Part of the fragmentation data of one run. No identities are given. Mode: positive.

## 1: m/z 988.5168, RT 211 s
MZ 169.1120 INT 12
MZ 189.0668 INT 14
MZ 263.1250 INT 67
MZ 360.1829 INT 385
MZ 361.1862 INT 115
MZ 362.1891 INT 22
MZ 381.2069 INT 15
MZ 409.2006 INT 38
MZ 410.2059 INT 13
MZ 459.2545 INT 13
MZ 480.2817 INT 15
MZ 508.2738 INT 61
MZ 509.2751 INT 26
MZ 607.3429 INT 21
MZ 608.3470 INT 18
MZ 841.4498 INT 26
MZ 944.4843 INT 19
MZ 960.4557 INT 107
MZ 961.4575 INT 61
MZ 962.4600 INT 25
MZ 988.5167 INT 1000

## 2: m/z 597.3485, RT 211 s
MZ 70.0301 INT 273
MZ 84.0122 INT 173
MZ 86.0648 INT 412
MZ 101.0410 INT 244
MZ 116.0426 INT 677
MZ 120.0532 INT 264
MZ 129.0759 INT 205
MZ 169.1109 INT 232
MZ 197.1090 INT 276
MZ 199.0892 INT 186
MZ 226.1016 INT 477
MZ 227.0863 INT 609
MZ 242.1337 INT 288
MZ 245.1111 INT 234
MZ 263.1242 INT 236
MZ 296.1837 INT 188
MZ 297.1761 INT 348
MZ 298.1648 INT 543
MZ 342.1711 INT 570
MZ 369.2431 INT 198
MZ 397.2364 INT 773
MZ 455.2588 INT 365
MZ 456.2637 INT 187
MZ 468.3130 INT 178
MZ 496.3100 INT 1000
MZ 497.3113 INT 366
MZ 583.3247 INT 362
MZ 593.3644 INT 278

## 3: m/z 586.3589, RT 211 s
MZ 70.0298 INT 207
MZ 84.0480 INT 75
MZ 86.0644 INT 118
MZ 110.0434 INT 227
MZ 115.0580 INT 64
MZ 120.0534 INT 115
MZ 129.0757 INT 180
MZ 136.0500 INT 123
MZ 155.0631 INT 53
MZ 166.0631 INT 70
MZ 169.1118 INT 180
MZ 170.1170 INT 46
MZ 171.0530 INT 55
MZ 183.1292 INT 266
MZ 197.1097 INT 100
MZ 211.1254 INT 306
MZ 217.1155 INT 104
MZ 226.1371 INT 141
MZ 227.1448 INT 47
MZ 245.1118 INT 74
MZ 248.1343 INT 54
MZ 263.1249 INT 1000
MZ 264.1271 INT 230
MZ 266.1466 INT 109
MZ 324.2175 INT 81
MZ 326.1582 INT 56
MZ 377.1869 INT 52
MZ 586.3577 INT 66

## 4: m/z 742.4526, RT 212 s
MZ 70.0301 INT 93
MZ 86.0645 INT 88
MZ 120.0533 INT 109
MZ 127.0600 INT 199
MZ 155.0583 INT 516
MZ 183.1289 INT 821
MZ 184.1321 INT 101
MZ 211.1262 INT 1000
MZ 212.1290 INT 134
MZ 217.1163 INT 136
MZ 231.1542 INT 332
MZ 245.1131 INT 148
MZ 274.1414 INT 105
MZ 284.1261 INT 258
MZ 302.1387 INT 207
MZ 324.2185 INT 412
MZ 370.2043 INT 118
MZ 371.2010 INT 151
MZ 399.1961 INT 272
MZ 441.3018 INT 753
MZ 442.3051 INT 223
MZ 484.2882 INT 256
MZ 512.2837 INT 247
MZ 513.2869 INT 89
MZ 597.3755 INT 146
MZ 625.3704 INT 290
MZ 626.3731 INT 120
MZ 742.4518 INT 289

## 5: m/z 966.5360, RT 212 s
MZ 263.1250 INT 158
MZ 360.1829 INT 1000
MZ 361.1863 INT 224
MZ 362.1887 INT 32
MZ 381.2061 INT 56
MZ 409.2019 INT 164
MZ 410.2056 INT 33
MZ 480.2769 INT 49
MZ 508.2733 INT 213
MZ 509.2763 INT 59
MZ 607.3445 INT 80

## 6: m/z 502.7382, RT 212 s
MZ 70.0307 INT 278
MZ 120.0533 INT 1000
MZ 167.0599 INT 483
MZ 183.1284 INT 158
MZ 217.1159 INT 120
MZ 263.1239 INT 191
MZ 266.0987 INT 185
MZ 287.1253 INT 153
MZ 302.1377 INT 336
MZ 323.1613 INT 130
MZ 351.1936 INT 233
MZ 358.6596 INT 225
MZ 360.1824 INT 117
MZ 380.6739 INT 155
MZ 396.6943 INT 203
MZ 397.1955 INT 130
MZ 407.1885 INT 492
MZ 407.6884 INT 325
MZ 408.1928 INT 120
MZ 420.1978 INT 377
MZ 420.6962 INT 179
MZ 429.2015 INT 895
MZ 429.7029 INT 569
MZ 430.2021 INT 135
MZ 474.1985 INT 132
MZ 480.7253 INT 255
MZ 481.2256 INT 127
MZ 502.7383 INT 841

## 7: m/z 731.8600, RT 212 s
MZ 70.0298 INT 90
MZ 120.0527 INT 54
MZ 129.0763 INT 49
MZ 166.0649 INT 98
MZ 167.0626 INT 33
MZ 181.0767 INT 31
MZ 209.0738 INT 49
MZ 217.1166 INT 152
MZ 226.1384 INT 245
MZ 227.1408 INT 44
MZ 245.1139 INT 42
MZ 263.1250 INT 1000
MZ 264.1284 INT 207
MZ 326.1620 INT 47
MZ 340.1232 INT 110
MZ 341.1272 INT 30
MZ 374.1638 INT 36
MZ 389.2139 INT 38
MZ 392.1755 INT 38
MZ 459.1995 INT 39
MZ 487.1972 INT 43
MZ 585.3391 INT 33
MZ 622.0276 INT 37
MZ 714.3837 INT 150
MZ 715.3882 INT 73

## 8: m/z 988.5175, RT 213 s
MZ 70.0306 INT 19
MZ 86.0642 INT 43
MZ 115.0579 INT 19
MZ 120.0528 INT 51
MZ 136.0514 INT 38
MZ 143.0567 INT 22
MZ 155.0570 INT 21
MZ 169.1134 INT 20
MZ 171.0545 INT 36
MZ 188.0846 INT 22
MZ 189.0665 INT 71
MZ 207.0945 INT 20
MZ 226.1004 INT 29
MZ 227.0880 INT 38
MZ 235.0954 INT 20
MZ 244.1132 INT 24
MZ 263.1246 INT 66
MZ 360.1833 INT 194
MZ 361.1850 INT 93
MZ 409.2023 INT 31
MZ 480.2716 INT 20
MZ 508.2711 INT 24
MZ 509.2807 INT 22
MZ 841.4459 INT 28
MZ 944.4843 INT 24
MZ 960.4515 INT 20
MZ 961.4585 INT 18
MZ 988.5170 INT 1000

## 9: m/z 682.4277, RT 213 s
MZ 70.0298 INT 336
MZ 86.0642 INT 684
MZ 169.1125 INT 142
MZ 183.1283 INT 500
MZ 185.1449 INT 893
MZ 211.1264 INT 662
MZ 213.1420 INT 508
MZ 229.1384 INT 599
MZ 231.1534 INT 1000
MZ 232.1564 INT 161
MZ 245.1131 INT 230
MZ 263.1253 INT 155
MZ 324.2174 INT 288
MZ 404.7197 INT 274
MZ 441.3023 INT 449
MZ 447.2661 INT 139
MZ 461.2644 INT 260
MZ 461.7663 INT 193
MZ 462.2713 INT 249
MZ 510.7991 INT 682
MZ 511.3017 INT 437
MZ 511.8015 INT 171
MZ 553.3425 INT 142
MZ 567.3435 INT 426
MZ 567.8443 INT 309
MZ 568.3462 INT 156
MZ 623.8861 INT 223
MZ 624.3914 INT 171

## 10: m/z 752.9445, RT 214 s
MZ 263.1251 INT 310
MZ 264.1284 INT 60
MZ 360.1830 INT 1000
MZ 361.1861 INT 256
MZ 362.1882 INT 43
MZ 459.2554 INT 31
MZ 638.3497 INT 39
MZ 751.4376 INT 47

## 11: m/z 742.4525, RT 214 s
MZ 70.0307 INT 235
MZ 86.0638 INT 231
MZ 120.0528 INT 262
MZ 127.0604 INT 257
MZ 155.0583 INT 587
MZ 169.1125 INT 441
MZ 171.0551 INT 156
MZ 183.1292 INT 660
MZ 189.0669 INT 618
MZ 211.1258 INT 1000
MZ 217.1168 INT 175
MZ 229.1374 INT 421
MZ 231.1536 INT 336
MZ 245.1121 INT 176
MZ 284.1268 INT 256
MZ 302.1382 INT 281
MZ 324.2189 INT 362
MZ 371.2002 INT 193
MZ 399.1950 INT 254
MZ 409.1997 INT 201
MZ 437.1986 INT 169
MZ 441.3023 INT 719
MZ 442.3061 INT 199
MZ 484.2862 INT 215
MZ 512.2847 INT 282
MZ 597.3755 INT 240
MZ 625.3719 INT 268
MZ 742.4477 INT 261

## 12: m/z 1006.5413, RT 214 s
MZ 183.1292 INT 48
MZ 189.0655 INT 42
MZ 266.0995 INT 83
MZ 302.1385 INT 606
MZ 303.1403 INT 142
MZ 327.1942 INT 73
MZ 351.1946 INT 539
MZ 352.1968 INT 115
MZ 360.1847 INT 80
MZ 379.1896 INT 567
MZ 380.1916 INT 117
MZ 382.1321 INT 59
MZ 416.1871 INT 322
MZ 417.1904 INT 92
MZ 450.2666 INT 344
MZ 451.2679 INT 70
MZ 478.2619 INT 1000
MZ 479.2655 INT 343
MZ 480.2673 INT 53
MZ 529.2749 INT 80
MZ 591.3489 INT 312
MZ 592.3535 INT 115
MZ 660.3746 INT 46
MZ 705.3936 INT 159
MZ 706.3929 INT 88
MZ 989.5129 INT 92
MZ 990.5211 INT 52
MZ 1002.5572 INT 45

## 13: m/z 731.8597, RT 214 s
MZ 70.0300 INT 270
MZ 86.0647 INT 193
MZ 120.0535 INT 149
MZ 166.0652 INT 140
MZ 169.1118 INT 1000
MZ 189.0678 INT 139
MZ 197.1094 INT 742
MZ 211.1266 INT 175
MZ 226.1388 INT 176
MZ 231.1532 INT 221
MZ 245.0978 INT 215
MZ 263.1247 INT 878
MZ 264.1281 INT 165
MZ 310.1269 INT 153
MZ 310.2002 INT 174
MZ 360.1804 INT 146
MZ 381.2056 INT 234
MZ 409.2017 INT 383
MZ 441.3003 INT 139
MZ 508.2736 INT 222
MZ 510.8002 INT 207
MZ 559.3274 INT 318
MZ 559.8275 INT 211
MZ 615.8750 INT 383
MZ 616.3712 INT 255
MZ 622.0275 INT 182
MZ 630.3251 INT 141
MZ 672.4133 INT 175

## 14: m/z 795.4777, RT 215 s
MZ 70.0305 INT 288
MZ 72.0461 INT 198
MZ 86.0644 INT 484
MZ 169.1117 INT 223
MZ 183.1293 INT 412
MZ 199.0887 INT 400
MZ 209.0744 INT 296
MZ 211.1257 INT 576
MZ 227.0860 INT 297
MZ 231.1538 INT 962
MZ 280.1526 INT 623
MZ 308.1500 INT 329
MZ 324.2180 INT 294
MZ 326.1613 INT 472
MZ 393.2435 INT 438
MZ 421.2382 INT 350
MZ 439.2505 INT 355
MZ 441.3011 INT 605
MZ 478.2624 INT 301
MZ 496.2736 INT 262
MZ 566.3180 INT 219
MZ 566.8198 INT 201
MZ 614.8442 INT 203
MZ 680.3920 INT 302
MZ 680.8947 INT 265
MZ 736.9384 INT 244
MZ 737.4384 INT 228
MZ 795.4764 INT 1000

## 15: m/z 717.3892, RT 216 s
MZ 70.0299 INT 54
MZ 169.1121 INT 228
MZ 189.0676 INT 97
MZ 197.1091 INT 66
MZ 245.0981 INT 1000
MZ 246.1015 INT 119
MZ 268.1893 INT 57
MZ 292.1177 INT 63
MZ 296.1843 INT 53
MZ 310.1288 INT 184
MZ 342.1727 INT 114
MZ 381.2060 INT 309
MZ 382.2094 INT 68
MZ 409.2019 INT 588
MZ 410.2048 INT 124
MZ 455.2614 INT 168
MZ 472.2873 INT 68
MZ 480.2780 INT 122
MZ 486.2692 INT 55
MZ 508.2729 INT 500
MZ 509.2782 INT 138
MZ 555.3277 INT 69
MZ 583.3229 INT 527
MZ 584.3262 INT 213
MZ 607.3431 INT 150
MZ 608.3488 INT 70
MZ 682.3946 INT 75
MZ 683.3956 INT 53

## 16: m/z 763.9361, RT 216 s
MZ 70.0301 INT 54
MZ 126.0286 INT 41
MZ 183.1290 INT 121
MZ 211.1264 INT 118
MZ 263.1254 INT 281
MZ 264.1281 INT 52
MZ 308.1859 INT 36
MZ 360.1833 INT 1000
MZ 361.1860 INT 242
MZ 362.1880 INT 36
MZ 707.3933 INT 262
MZ 707.8941 INT 228
MZ 708.3963 INT 112
MZ 708.8977 INT 46
MZ 751.4409 INT 35
MZ 763.9353 INT 126

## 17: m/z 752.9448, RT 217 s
MZ 263.1249 INT 329
MZ 264.1288 INT 56
MZ 360.1829 INT 1000
MZ 361.1860 INT 250
MZ 362.1882 INT 38
MZ 638.3504 INT 40
MZ 751.4349 INT 52

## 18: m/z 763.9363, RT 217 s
MZ 70.0303 INT 43
MZ 86.0640 INT 36
MZ 126.0279 INT 34
MZ 183.1292 INT 145
MZ 195.0927 INT 37
MZ 211.1261 INT 113
MZ 263.1255 INT 274
MZ 264.1286 INT 37
MZ 308.1855 INT 36
MZ 360.1831 INT 1000
MZ 361.1864 INT 240
MZ 362.1893 INT 30
MZ 382.1657 INT 34
MZ 459.2568 INT 32
MZ 658.8637 INT 30
MZ 707.3923 INT 261
MZ 707.8942 INT 219
MZ 708.3951 INT 112
MZ 763.9341 INT 127

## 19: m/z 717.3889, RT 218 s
MZ 70.0297 INT 161
MZ 86.0278 INT 140
MZ 86.0641 INT 312
MZ 120.0536 INT 242
MZ 129.0758 INT 137
MZ 169.1118 INT 252
MZ 171.0549 INT 158
MZ 183.1304 INT 121
MZ 189.0666 INT 482
MZ 227.0859 INT 109
MZ 229.1390 INT 145
MZ 245.0974 INT 1000
MZ 246.1032 INT 157
MZ 263.1255 INT 211
MZ 310.1277 INT 203
MZ 342.1719 INT 166
MZ 360.1856 INT 124
MZ 381.2035 INT 247
MZ 382.2100 INT 125
MZ 409.2015 INT 574
MZ 410.2050 INT 234
MZ 455.2570 INT 179
MZ 480.2760 INT 157
MZ 508.2759 INT 404
MZ 509.2772 INT 136
MZ 583.3221 INT 353
MZ 584.3157 INT 156
MZ 607.3384 INT 128

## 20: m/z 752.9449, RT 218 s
MZ 211.1261 INT 30
MZ 263.1248 INT 376
MZ 264.1279 INT 65
MZ 360.1833 INT 1000
MZ 361.1860 INT 240
MZ 362.1898 INT 37
MZ 638.3509 INT 36
MZ 751.4378 INT 51

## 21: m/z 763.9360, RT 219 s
MZ 70.0298 INT 58
MZ 86.0648 INT 53
MZ 120.0531 INT 36
MZ 126.0285 INT 45
MZ 183.1286 INT 165
MZ 189.0669 INT 70
MZ 195.0945 INT 41
MZ 199.0894 INT 30
MZ 211.1256 INT 148
MZ 263.1253 INT 296
MZ 264.1271 INT 48
MZ 308.1876 INT 38
MZ 360.1829 INT 1000
MZ 361.1855 INT 211
MZ 362.1907 INT 33
MZ 382.1621 INT 37
MZ 707.3931 INT 225
MZ 707.8929 INT 234
MZ 708.3948 INT 139
MZ 708.8937 INT 36
MZ 763.9356 INT 83

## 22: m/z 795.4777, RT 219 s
MZ 70.0312 INT 396
MZ 86.0640 INT 700
MZ 120.0538 INT 422
MZ 156.1153 INT 349
MZ 169.1122 INT 336
MZ 171.0467 INT 455
MZ 183.1295 INT 316
MZ 189.0674 INT 672
MZ 197.1091 INT 348
MZ 199.0887 INT 473
MZ 209.0749 INT 357
MZ 211.1262 INT 483
MZ 226.1019 INT 245
MZ 227.0864 INT 625
MZ 231.1531 INT 690
MZ 263.1259 INT 529
MZ 280.1533 INT 543
MZ 326.1609 INT 466
MZ 360.1831 INT 1000
MZ 361.1881 INT 312
MZ 393.2411 INT 293
MZ 421.2382 INT 343
MZ 439.2492 INT 323
MZ 441.3058 INT 428
MZ 583.3223 INT 296
MZ 680.3888 INT 273
MZ 707.3882 INT 282
MZ 795.4769 INT 470

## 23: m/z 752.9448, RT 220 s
MZ 70.0302 INT 36
MZ 211.1255 INT 32
MZ 263.1252 INT 375
MZ 264.1286 INT 66
MZ 360.1832 INT 1000
MZ 361.1857 INT 247
MZ 362.1897 INT 34
MZ 638.3536 INT 39
MZ 751.4373 INT 51

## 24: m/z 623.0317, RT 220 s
MZ 269.9229 INT 38
MZ 287.9357 INT 40
MZ 289.9304 INT 67
MZ 290.9160 INT 38
MZ 291.9264 INT 45
MZ 331.9443 INT 114
MZ 351.9517 INT 86
MZ 353.9465 INT 50
MZ 373.9571 INT 42
MZ 393.9640 INT 219
MZ 395.9603 INT 43
MZ 413.9706 INT 142
MZ 415.9662 INT 145
MZ 455.9825 INT 200
MZ 457.9780 INT 66
MZ 475.9893 INT 234
MZ 477.9850 INT 370
MZ 540.0041 INT 1000
MZ 541.0067 INT 94
MZ 558.0148 INT 323
MZ 623.0316 INT 840

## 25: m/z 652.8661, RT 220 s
MZ 70.0302 INT 193
MZ 86.0636 INT 193
MZ 116.0426 INT 341
MZ 120.0536 INT 288
MZ 169.1113 INT 618
MZ 197.1094 INT 198
MZ 217.1153 INT 136
MZ 226.1002 INT 296
MZ 227.0861 INT 227
MZ 245.1037 INT 311
MZ 296.1867 INT 128
MZ 310.1286 INT 452
MZ 342.1707 INT 396
MZ 343.1742 INT 132
MZ 381.2067 INT 426
MZ 382.2082 INT 141
MZ 409.2015 INT 1000
MZ 410.2035 INT 219
MZ 427.2662 INT 168
MZ 455.2608 INT 448
MZ 456.2622 INT 182
MZ 472.2890 INT 151
MZ 480.2777 INT 251
MZ 508.2725 INT 636
MZ 509.2745 INT 214
MZ 583.3225 INT 647
MZ 584.3244 INT 239
MZ 607.3432 INT 199

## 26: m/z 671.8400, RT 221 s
MZ 70.0304 INT 505
MZ 86.0639 INT 550
MZ 110.0425 INT 187
MZ 120.0534 INT 197
MZ 129.0766 INT 302
MZ 136.0503 INT 287
MZ 143.0935 INT 179
MZ 155.0586 INT 304
MZ 171.0546 INT 242
MZ 183.1286 INT 616
MZ 189.0668 INT 285
MZ 199.0870 INT 216
MZ 211.1267 INT 454
MZ 229.1370 INT 249
MZ 263.1257 INT 369
MZ 536.2812 INT 326
MZ 600.3048 INT 299
MZ 600.8107 INT 202
MZ 601.3083 INT 249
MZ 614.3047 INT 228
MZ 614.8090 INT 234
MZ 615.3058 INT 183
MZ 623.3144 INT 947
MZ 623.8135 INT 725
MZ 624.3125 INT 270
MZ 632.9973 INT 316
MZ 633.3299 INT 375
MZ 671.8380 INT 1000

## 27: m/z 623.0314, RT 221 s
MZ 125.9647 INT 45
MZ 269.9227 INT 45
MZ 287.9363 INT 41
MZ 289.9315 INT 69
MZ 290.9160 INT 42
MZ 291.9253 INT 45
MZ 329.9465 INT 43
MZ 331.9441 INT 123
MZ 333.9399 INT 39
MZ 351.9514 INT 98
MZ 353.9460 INT 51
MZ 373.9565 INT 47
MZ 393.9632 INT 234
MZ 395.9586 INT 43
MZ 413.9712 INT 141
MZ 415.9660 INT 142
MZ 455.9830 INT 213
MZ 457.9771 INT 70
MZ 475.9903 INT 221
MZ 477.9850 INT 378
MZ 478.9827 INT 40
MZ 540.0042 INT 1000
MZ 541.0073 INT 87
MZ 558.0148 INT 331
MZ 623.0317 INT 831

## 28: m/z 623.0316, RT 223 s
MZ 125.9649 INT 41
MZ 269.9235 INT 51
MZ 287.9346 INT 45
MZ 289.9309 INT 80
MZ 290.9151 INT 44
MZ 329.9485 INT 50
MZ 331.9441 INT 136
MZ 333.9398 INT 43
MZ 351.9516 INT 100
MZ 352.9366 INT 36
MZ 353.9460 INT 57
MZ 373.9564 INT 48
MZ 393.9634 INT 234
MZ 395.9577 INT 47
MZ 413.9702 INT 167
MZ 415.9665 INT 139
MZ 455.9828 INT 212
MZ 457.9792 INT 63
MZ 475.9899 INT 235
MZ 477.9854 INT 407
MZ 478.9829 INT 40
MZ 540.0037 INT 1000
MZ 541.0074 INT 94
MZ 558.0156 INT 321
MZ 623.0314 INT 842

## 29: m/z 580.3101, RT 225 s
MZ 70.0303 INT 438
MZ 86.0640 INT 666
MZ 118.0587 INT 266
MZ 167.0599 INT 193
MZ 169.1117 INT 1000
MZ 195.0574 INT 312
MZ 197.1086 INT 282
MZ 213.0696 INT 208
MZ 231.1542 INT 459
MZ 241.0658 INT 214
MZ 263.1259 INT 229
MZ 338.1253 INT 239
MZ 409.2005 INT 162
MZ 424.2054 INT 305
MZ 500.2816 INT 305
MZ 500.9519 INT 174

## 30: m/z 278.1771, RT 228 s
MZ 84.0483 INT 79
MZ 91.0229 INT 466
MZ 103.0246 INT 54
MZ 105.0406 INT 560
MZ 115.0261 INT 152
MZ 117.0421 INT 649
MZ 118.0460 INT 70
MZ 129.0434 INT 240
MZ 141.0452 INT 93
MZ 153.0462 INT 47
MZ 155.0623 INT 401
MZ 178.0566 INT 308
MZ 179.0644 INT 365
MZ 190.0575 INT 69
MZ 191.0659 INT 1000
MZ 192.0715 INT 250
MZ 193.0809 INT 164
MZ 203.0667 INT 355
MZ 204.0741 INT 354
MZ 205.0822 INT 557
MZ 206.0863 INT 77
MZ 217.0834 INT 133
MZ 218.0913 INT 663
MZ 219.0948 INT 109
MZ 231.1005 INT 48
MZ 233.1160 INT 712
MZ 234.1194 INT 96
MZ 278.1770 INT 312

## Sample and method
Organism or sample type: Staphylococcus sp.
Acquired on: impact HD
Preparation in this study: Cultures in TSB extracted by SPE Oasis HLB 96-well plate, eluted with 100% MeOH, resuspended in 80% MeOH with 1 uM amitriptyline. UPLC Kinetex C18 column, Bruker Maxis Impact Q-TOF, ESI positive mode.
Run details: extract: SPE HLB, 100% MeOH elution; material: culture extract of skin isolate; medium: TSB; setting: human skin isolate
Dataset: Human Skin Microbiome Isolates
